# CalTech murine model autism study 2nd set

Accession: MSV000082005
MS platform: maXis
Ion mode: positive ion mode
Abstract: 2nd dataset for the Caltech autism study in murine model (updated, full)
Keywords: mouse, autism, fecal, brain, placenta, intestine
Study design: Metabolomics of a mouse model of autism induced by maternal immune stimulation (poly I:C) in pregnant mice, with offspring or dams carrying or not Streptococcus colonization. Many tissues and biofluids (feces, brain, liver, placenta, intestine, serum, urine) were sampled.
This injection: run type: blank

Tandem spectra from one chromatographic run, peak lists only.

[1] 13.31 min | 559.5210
{"peaks": [[80.9475, 50], [132.9909, 38], [216.9223, 35], [218.9208, 38], [223.8885, 42], [226.9439, 47], [352.8915, 36], [515.3182, 99], [516.3179, 48], [533.3085, 34], [556.3658, 93], [557.3777, 39], [557.4158, 53], [559.5165, 1000]]}

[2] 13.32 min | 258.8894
{"peaks": [[80.9471, 65], [90.9548, 120], [90.9763, 1000], [116.9939, 75], [134.0180, 92], [135.0057, 123], [140.9073, 96], [140.9447, 68], [140.9729, 72], [212.1105, 89], [231.9247, 72], [242.1664, 113], [254.8859, 82], [257.1177, 185]]}

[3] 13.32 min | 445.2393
{"peaks": [[80.9479, 57], [90.9787, 69], [206.8928, 76], [208.8909, 84], [216.9189, 109], [226.9492, 84], [278.9705, 67], [331.0607, 59], [341.2002, 75], [399.2305, 138], [404.9901, 80], [443.2868, 120], [443.3298, 78], [445.2438, 1000]]}

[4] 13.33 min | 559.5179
{"peaks": [[77.8873, 38], [151.9845, 46], [184.8927, 39], [196.8630, 72], [216.0647, 39], [241.0119, 40], [430.9737, 38], [492.9026, 45], [513.3759, 39], [515.3183, 127], [518.8930, 51], [556.4262, 38], [557.4218, 42], [559.5214, 1000]]}

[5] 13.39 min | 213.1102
{"peaks": [[97.0944, 64], [106.0653, 49], [130.0842, 168], [153.1276, 82], [153.1549, 88], [170.1857, 73], [213.1133, 1000]]}

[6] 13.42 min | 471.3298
{"peaks": [[80.9477, 210], [90.9761, 64], [135.0040, 57], [146.0043, 50], [175.0310, 64], [184.8900, 55], [242.8257, 52], [264.8449, 84], [267.0129, 55], [301.1735, 57], [310.9496, 52], [336.9799, 75], [346.8698, 52], [471.3303, 1000]]}

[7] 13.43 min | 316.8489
{"peaks": [[76.9764, 130], [80.9479, 1000], [80.9770, 136], [82.9450, 557], [90.9771, 521], [135.0054, 136], [144.1589, 178], [148.9379, 467], [159.0785, 142], [181.8733, 142], [208.9044, 266], [250.9851, 178], [259.0950, 201], [315.2027, 142]]}

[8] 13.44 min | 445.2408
{"peaks": [[80.9505, 67], [162.9240, 51], [162.9964, 49], [206.8957, 116], [216.9179, 107], [218.8946, 49], [275.0834, 51], [308.8854, 56], [318.9117, 51], [379.1955, 54], [399.2388, 51], [442.9161, 54], [443.3115, 99], [445.2419, 1000]]}

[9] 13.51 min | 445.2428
{"peaks": [[80.9473, 74], [90.9820, 57], [190.8998, 44], [206.8928, 79], [216.9236, 71], [218.9174, 67], [287.9754, 57], [306.9160, 57], [377.2141, 56], [399.2321, 61], [419.9989, 49], [443.2933, 74], [443.3388, 57], [445.2407, 1000]]}

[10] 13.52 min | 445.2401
{"peaks": [[80.9479, 179], [82.9447, 114], [90.9804, 99], [135.0041, 101], [136.8881, 88], [140.0712, 91], [158.9636, 109], [206.8911, 182], [208.8911, 83], [216.9235, 208], [218.9215, 132], [342.7763, 156], [399.2365, 192], [445.2426, 1000]]}

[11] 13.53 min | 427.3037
{"peaks": [[90.9774, 184], [107.9681, 48], [132.9865, 71], [135.0047, 109], [158.9607, 88], [198.8615, 48], [216.9230, 126], [226.9560, 148], [288.9454, 72], [298.9834, 48], [425.1170, 50], [425.2294, 59], [425.2911, 48], [427.3030, 1000]]}

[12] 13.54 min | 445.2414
{"peaks": [[80.9479, 155], [90.9754, 175], [158.9643, 84], [191.0692, 81], [216.9161, 89], [243.9268, 71], [258.0515, 71], [334.8718, 64], [399.2334, 259], [402.8952, 76], [442.9695, 79], [443.2885, 89], [443.3392, 84], [445.2410, 1000]]}

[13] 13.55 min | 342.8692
{"peaks": [[80.9511, 270], [82.9470, 126], [90.9749, 234], [148.9335, 104], [162.8986, 153], [216.9197, 248], [222.8633, 117], [245.8947, 126], [272.9512, 117], [281.2416, 149], [301.0754, 95], [341.0196, 135], [341.1949, 469], [341.2298, 1000]]}

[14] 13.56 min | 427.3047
{"peaks": [[80.9481, 77], [90.9778, 60], [132.9822, 58], [135.0034, 109], [162.9934, 60], [233.9174, 62], [256.8731, 51], [299.9730, 52], [332.8398, 67], [356.9918, 64], [360.9481, 58], [362.9191, 67], [383.2599, 81], [427.3059, 1000]]}

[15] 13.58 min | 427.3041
{"peaks": [[90.9784, 197], [135.0031, 140], [140.9051, 165], [158.9642, 88], [189.1123, 71], [226.9569, 145], [240.9901, 91], [258.8842, 83], [260.8658, 85], [284.9135, 77], [397.4149, 83], [425.2232, 111], [425.2843, 174], [427.3047, 1000]]}

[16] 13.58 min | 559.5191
{"peaks": [[82.9473, 59], [132.9911, 71], [145.0866, 69], [154.0651, 61], [158.9680, 133], [184.8919, 63], [208.8925, 105], [216.9123, 87], [515.2552, 139], [515.3184, 194], [556.3676, 111], [556.8701, 83], [557.4210, 71], [559.5125, 1000]]}

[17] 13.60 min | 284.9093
{"peaks": [[80.9480, 465], [90.9775, 146], [116.9698, 142], [146.0730, 115], [164.0021, 146], [170.0272, 142], [216.9226, 1000], [232.2191, 181], [242.2837, 381], [251.0674, 133], [260.9453, 124], [262.9042, 168], [279.9096, 146], [283.1523, 460]]}

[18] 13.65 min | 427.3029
{"peaks": [[90.9747, 107], [128.9572, 34], [165.0051, 48], [168.9750, 40], [175.0613, 38], [180.9607, 37], [196.8646, 37], [218.9156, 38], [294.9303, 38], [373.2267, 36], [386.9524, 38], [425.2797, 58], [425.3386, 48], [427.3042, 1000]]}

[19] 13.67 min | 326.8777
{"peaks": [[82.9445, 213], [90.9767, 1000], [132.9899, 188], [146.9040, 140], [158.9638, 382], [190.8980, 188], [191.8958, 130], [228.8939, 126], [256.8880, 155], [261.8940, 213], [262.8940, 169], [279.9072, 169], [286.9878, 150], [302.9215, 203]]}

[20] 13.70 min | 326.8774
{"peaks": [[90.9764, 1000], [128.9560, 130], [158.9657, 529], [176.9749, 126], [190.9032, 340], [198.1870, 118], [216.9216, 118], [243.8810, 160], [256.8932, 147], [261.8889, 458], [279.9036, 160], [283.1473, 130], [325.2740, 122], [325.3416, 143]]}

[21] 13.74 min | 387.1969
{"peaks": [[90.9768, 187], [135.0061, 37], [159.9985, 69], [163.0010, 37], [183.9972, 37], [218.8542, 32], [222.9614, 37], [286.8647, 51], [288.2345, 52], [322.1519, 35], [341.1848, 51], [385.2149, 42], [385.2566, 369], [387.1971, 1000]]}

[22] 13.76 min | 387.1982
{"peaks": [[80.9481, 139], [90.9773, 135], [103.1394, 78], [128.0613, 74], [216.9210, 200], [218.9221, 123], [260.9512, 55], [304.9706, 57], [330.1238, 53], [341.1925, 137], [345.2076, 84], [385.2427, 194], [385.2724, 215], [387.1984, 1000]]}

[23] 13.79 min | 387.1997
{"peaks": [[80.9507, 144], [135.0030, 76], [169.1235, 88], [190.9702, 79], [204.9923, 71], [216.9227, 179], [256.9888, 71], [303.1186, 97], [323.2247, 68], [341.1905, 124], [342.1992, 115], [385.2030, 121], [385.2587, 456], [387.2006, 1000]]}

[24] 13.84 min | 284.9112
{"peaks": [[80.9485, 954], [85.1010, 143], [90.9735, 258], [116.9712, 235], [184.8845, 124], [204.8876, 124], [216.9221, 1000], [218.8946, 184], [218.9259, 701], [233.8996, 244], [235.8959, 124], [242.2867, 636], [266.1561, 161], [283.1600, 263]]}

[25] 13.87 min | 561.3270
{"peaks": [[158.9640, 81], [216.9265, 72], [226.9537, 135], [242.8357, 68], [282.0001, 44], [344.9873, 50], [432.8709, 75], [515.2083, 48], [515.3109, 67], [558.4454, 71], [559.3841, 800], [559.5198, 1000], [559.6471, 75], [561.3278, 627]]}

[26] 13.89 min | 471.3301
{"peaks": [[90.9758, 1000], [106.0743, 604], [132.9871, 688], [135.0016, 750], [226.9490, 688], [275.8971, 542], [307.8259, 479], [337.0911, 458], [352.7993, 667], [386.9664, 458], [405.1937, 563], [425.2885, 563], [457.9011, 667], [469.0089, 458]]}

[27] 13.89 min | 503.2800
{"peaks": [[90.9774, 104], [133.9802, 66], [158.0024, 94], [158.9610, 66], [184.8901, 104], [208.8882, 106], [216.9275, 96], [247.1066, 75], [252.8785, 104], [429.2879, 75], [457.2736, 87], [458.2818, 94], [501.3159, 141], [503.2807, 1000]]}

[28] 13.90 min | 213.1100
{"peaks": [[80.9480, 62], [112.1214, 62], [130.0872, 144], [131.0849, 93], [213.1099, 1000]]}

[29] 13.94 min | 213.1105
{"peaks": [[130.0853, 338], [153.1552, 55], [170.1950, 106], [213.1110, 1000]]}

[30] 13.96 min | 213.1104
{"peaks": [[96.9222, 87], [130.0724, 57], [130.0924, 87], [132.0885, 91], [171.1872, 122], [213.1128, 1000]]}

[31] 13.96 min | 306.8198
{"peaks": [[80.9472, 1000], [90.9805, 208], [132.9789, 120], [138.9071, 273], [140.9028, 171], [190.8928, 116], [222.9840, 130], [235.8960, 93], [247.1377, 130], [304.9787, 213], [305.1064, 97], [305.1539, 338], [305.2485, 167], [305.3163, 83]]}

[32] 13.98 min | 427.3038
{"peaks": [[80.9501, 50], [90.9762, 224], [110.0569, 49], [138.9039, 47], [140.9037, 52], [143.0141, 54], [148.9420, 50], [206.8881, 97], [216.9249, 73], [226.9504, 120], [260.9405, 47], [291.1005, 56], [298.9600, 65], [427.3054, 1000]]}

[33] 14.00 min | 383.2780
{"peaks": [[80.9489, 429], [87.0432, 89], [90.9772, 206], [188.0010, 85], [193.8061, 109], [216.9224, 409], [218.9188, 211], [266.1111, 97], [296.8459, 89], [301.9653, 85], [316.9724, 85], [340.7731, 93], [363.0633, 93], [383.2773, 1000]]}

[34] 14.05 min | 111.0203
{"peaks": [[79.0001, 333], [88.0036, 692], [89.0015, 333], [97.0111, 974], [100.0132, 1000], [106.0189, 372], [107.0131, 436], [109.0197, 385]]}

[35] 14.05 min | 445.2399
{"peaks": [[80.9473, 159], [124.9688, 51], [135.0032, 39], [208.8878, 49], [216.9253, 196], [218.9097, 46], [226.9577, 69], [235.0566, 40], [387.2323, 40], [399.2395, 123], [401.2387, 57], [443.2958, 81], [443.3392, 62], [445.2401, 1000]]}

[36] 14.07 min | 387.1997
{"peaks": [[80.9462, 120], [110.8545, 82], [135.0017, 161], [208.9073, 85], [216.8401, 76], [216.9199, 161], [218.9189, 250], [248.9572, 79], [274.9794, 101], [327.0117, 92], [341.1685, 76], [384.3261, 76], [385.2588, 741], [387.2018, 1000]]}

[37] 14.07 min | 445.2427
{"peaks": [[80.9505, 155], [90.9762, 72], [158.9657, 75], [208.8964, 56], [216.9236, 128], [226.9457, 72], [319.0541, 39], [341.1895, 88], [368.3548, 45], [376.9968, 55], [399.2401, 162], [443.2267, 45], [443.3069, 82], [445.2424, 1000]]}

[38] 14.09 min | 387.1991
{"peaks": [[80.9458, 139], [82.9315, 49], [82.9453, 77], [107.9633, 62], [161.0177, 51], [170.0383, 49], [216.9172, 90], [218.9161, 73], [302.9874, 51], [324.8923, 56], [341.1932, 94], [384.9693, 51], [385.2549, 441], [387.1982, 1000]]}

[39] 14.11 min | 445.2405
{"peaks": [[90.9801, 195], [193.0098, 75], [206.8956, 66], [208.8912, 66], [216.9220, 205], [218.9205, 84], [226.9507, 148], [273.9055, 68], [284.8104, 73], [399.2241, 82], [399.2476, 75], [443.2915, 77], [443.3433, 93], [445.2466, 1000]]}

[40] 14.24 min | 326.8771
{"peaks": [[82.9443, 79], [90.9757, 1000], [91.9776, 110], [135.0039, 164], [158.9634, 384], [192.0231, 113], [200.8596, 89], [206.8909, 99], [228.8922, 140], [238.8724, 89], [243.8836, 82], [279.9098, 137], [283.1408, 96], [284.9038, 86]]}

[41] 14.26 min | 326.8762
{"peaks": [[80.9464, 82], [90.9770, 1000], [135.0029, 130], [158.9642, 444], [174.9802, 89], [194.8619, 123], [217.1196, 85], [225.8839, 82], [228.8935, 82], [234.9009, 99], [251.1649, 92], [256.8963, 92], [260.9360, 119], [260.9577, 106]]}

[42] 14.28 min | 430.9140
{"peaks": [[80.9478, 185], [90.9771, 403], [101.0719, 89], [135.0007, 129], [158.9662, 246], [162.9801, 202], [226.9481, 625], [253.2127, 109], [361.2389, 109], [386.9857, 109], [398.0403, 93], [428.2604, 117], [428.3012, 367], [429.2802, 1000]]}

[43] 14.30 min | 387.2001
{"peaks": [[80.9471, 110], [90.9776, 70], [135.0063, 100], [184.8837, 49], [216.9262, 284], [218.9115, 80], [220.8592, 49], [268.9604, 57], [284.2061, 49], [289.1112, 55], [341.1884, 112], [342.0226, 53], [385.2557, 384], [387.2005, 1000]]}

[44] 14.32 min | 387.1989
{"peaks": [[80.9487, 105], [134.9979, 46], [157.0915, 37], [216.9208, 97], [218.0836, 45], [218.8552, 58], [218.9239, 85], [219.0714, 37], [250.8819, 45], [255.0805, 45], [341.2015, 63], [347.3336, 55], [385.2571, 424], [387.2000, 1000]]}

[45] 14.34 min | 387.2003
{"peaks": [[80.9466, 103], [82.9412, 100], [90.9773, 106], [132.9851, 60], [135.0008, 121], [190.9316, 45], [216.9269, 109], [218.9189, 46], [222.9780, 46], [317.2117, 46], [339.3780, 73], [341.1924, 45], [385.2605, 556], [387.1997, 1000]]}

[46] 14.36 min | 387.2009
{"peaks": [[80.9473, 133], [82.9430, 61], [118.9772, 82], [158.9635, 61], [184.9754, 72], [200.9789, 61], [206.9026, 82], [216.9192, 251], [218.9177, 102], [330.9937, 66], [341.1882, 146], [385.2599, 517], [385.3058, 143], [387.1996, 1000]]}

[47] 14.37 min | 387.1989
{"peaks": [[80.9471, 132], [82.9448, 94], [168.0766, 54], [206.8925, 48], [216.9194, 156], [259.1264, 79], [263.1277, 54], [299.2590, 52], [339.2222, 52], [341.1947, 125], [343.7937, 48], [385.2518, 580], [385.2995, 73], [387.1963, 1000]]}

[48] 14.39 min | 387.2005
{"peaks": [[80.9467, 150], [82.9468, 79], [83.0862, 60], [216.8893, 79], [216.9283, 175], [218.9246, 73], [261.0725, 83], [341.1907, 110], [342.1905, 67], [353.1031, 62], [385.2138, 106], [385.2513, 464], [385.2980, 256], [387.2017, 1000]]}

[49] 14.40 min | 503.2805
{"peaks": [[80.9481, 119], [82.9468, 112], [118.9725, 64], [208.8701, 67], [216.9271, 140], [218.9168, 90], [260.9519, 81], [270.9789, 64], [321.2981, 67], [332.9604, 69], [369.0654, 59], [457.2744, 126], [501.3956, 74], [503.2853, 1000]]}

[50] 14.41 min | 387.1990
{"peaks": [[80.9472, 141], [90.9778, 54], [158.9687, 56], [197.9877, 58], [200.8710, 70], [216.9233, 174], [218.9209, 89], [233.0759, 54], [283.1545, 66], [341.1910, 54], [342.1975, 87], [385.2557, 634], [385.2992, 70], [387.1990, 1000]]}

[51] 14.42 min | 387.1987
{"peaks": [[80.9473, 78], [82.9447, 63], [90.9762, 106], [158.9617, 86], [191.8929, 67], [216.9220, 188], [218.9206, 90], [219.0964, 47], [266.8416, 45], [330.1055, 45], [341.1612, 53], [341.1952, 51], [385.2610, 486], [387.1982, 1000]]}

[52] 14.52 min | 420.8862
{"peaks": [[82.9476, 232], [90.9617, 152], [124.0863, 142], [125.0975, 166], [168.0972, 152], [190.8972, 137], [210.9161, 156], [216.9238, 1000], [218.9157, 256], [226.9486, 796], [271.2751, 171], [352.9037, 166], [361.1814, 123], [419.2453, 204]]}

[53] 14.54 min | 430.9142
{"peaks": [[80.9471, 102], [82.9427, 80], [90.9761, 264], [158.9636, 316], [184.8884, 126], [224.8625, 88], [226.9522, 1000], [294.9319, 104], [304.9714, 74], [320.8189, 113], [364.8560, 74], [372.8077, 82], [428.3096, 217], [429.2873, 692]]}

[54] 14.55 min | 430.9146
{"peaks": [[82.9454, 83], [90.9773, 240], [132.9907, 57], [135.0038, 96], [136.0097, 62], [158.9633, 370], [218.9149, 67], [226.9506, 1000], [228.9630, 85], [314.8746, 59], [362.9343, 194], [428.2732, 196], [428.3076, 181], [429.2869, 625]]}

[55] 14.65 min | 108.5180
{"peaks": [[87.0058, 841], [88.0034, 540], [96.0098, 936], [97.0106, 540], [98.0152, 1000], [98.9622, 286], [105.0136, 794], [106.0131, 540], [107.0175, 492]]}

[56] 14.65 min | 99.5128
{"peaks": [[74.9376, 65], [78.9981, 46], [87.0078, 76], [88.0056, 259], [89.0034, 108], [92.9489, 27], [96.0112, 39], [97.0104, 1000], [97.1157, 34], [98.0077, 192]]}

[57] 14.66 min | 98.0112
{"peaks": [[74.9384, 155], [78.9970, 97], [87.0020, 252], [88.0040, 1000], [88.9545, 108], [92.9521, 62], [96.0094, 225]]}

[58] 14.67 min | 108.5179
{"peaks": [[77.9994, 80], [86.0075, 74], [87.0047, 1000], [87.0307, 74], [87.9875, 77], [88.0039, 146], [96.0092, 602], [97.0105, 419], [97.9521, 96], [98.0129, 594], [98.0560, 125], [99.0150, 90], [100.0120, 98], [106.0154, 501]]}

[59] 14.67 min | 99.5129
{"peaks": [[74.9365, 32], [78.9993, 75], [83.9966, 18], [87.0044, 46], [88.0052, 360], [89.0009, 32], [92.9462, 49], [96.0069, 30], [97.0101, 1000], [98.0070, 144]]}

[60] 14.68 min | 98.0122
{"peaks": [[74.9347, 66], [77.9999, 220], [78.9995, 282], [87.0050, 469], [87.0647, 88], [88.0057, 1000], [90.0434, 205], [95.9917, 176], [96.0103, 396]]}
